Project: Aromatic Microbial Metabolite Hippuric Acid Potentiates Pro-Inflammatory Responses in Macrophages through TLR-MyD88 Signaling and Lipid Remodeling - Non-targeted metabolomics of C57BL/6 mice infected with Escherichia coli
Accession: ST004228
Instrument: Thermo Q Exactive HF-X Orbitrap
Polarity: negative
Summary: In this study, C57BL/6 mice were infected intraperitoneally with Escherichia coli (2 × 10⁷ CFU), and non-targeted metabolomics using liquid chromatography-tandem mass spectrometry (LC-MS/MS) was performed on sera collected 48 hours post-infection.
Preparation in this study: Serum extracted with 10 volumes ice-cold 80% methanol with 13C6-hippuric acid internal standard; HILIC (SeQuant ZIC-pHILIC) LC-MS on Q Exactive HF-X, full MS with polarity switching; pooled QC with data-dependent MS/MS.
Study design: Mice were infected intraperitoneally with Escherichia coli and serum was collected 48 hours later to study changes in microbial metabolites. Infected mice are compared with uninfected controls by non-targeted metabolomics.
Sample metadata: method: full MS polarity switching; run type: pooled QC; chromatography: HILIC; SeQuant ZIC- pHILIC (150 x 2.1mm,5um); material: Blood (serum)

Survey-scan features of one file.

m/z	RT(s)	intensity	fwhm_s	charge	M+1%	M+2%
165.0191	523	3.5e5	9	-	-	-
130.0508	525	2.2e6	6	-	-	-
174.9566	525	1.8e6	16	-	-	-
99.0087	525	8.3e5	32	-	-	-
353.0962	525	7.4e5	7	-	-	-
107.0349	525	4.1e5	25	-	-	-
153.0169	525	2.5e5	16	-	-	-
299.0982	525	2.2e5	11	-	-	-
125.0176	526	3.9e6	6	1	5	7
125.0241	526	6.5e5	37	-	-	-
83.0139	526	5.9e5	16	-	-	-
387.1654	526	5.5e5	6	-	-	-
307.1147	526	4.3e5	8	-	-	-
96.9847	526	2.3e5	41	-	-	-
87.0088	527	4.3e6	26	-	-	-
85.0295	527	3.1e6	7	-	-	-
84.0091	527	2.5e6	37	-	-	-
131.0348	527	2.3e6	31	1	5	-
72.9931	527	1.8e6	29	-	-	-
546.1732	527	1.4e6	12	-	-	-
277.0588	527	1.1e6	9	-	-	-
112.0165	527	8.1e5	29	-	-	-
555.1550	527	4.5e5	15	1	26	-
382.1042	527	3.4e5	15	-	-	-
117.9287	527	3.3e5	20	-	-	-
97.0294	527	3.1e5	18	-	-	-
408.1448	527	2.4e5	8	-	-	-
130.0510	528	2.5e6	6	1	5	-
202.0721	528	2.2e6	9	1	9	-
116.9285	528	2.1e6	33	-	-	-
369.1096	528	1.5e6	12	1	12	-
383.1005	528	1.5e6	19	1	15	-
548.1729	528	1.1e6	12	1	26	-
228.0814	528	1.0e6	10	1	9	-
98.0070	528	5.9e5	9	-	-	-
91.7774	528	5.2e5	13	-	-	-
102.0277	528	3.2e5	34	-	-	-
232.0828	528	2.1e5	9	-	-	-
254.9818	529	2.9e6	6	-	-	-
124.0109	529	1.1e6	25	-	-	-
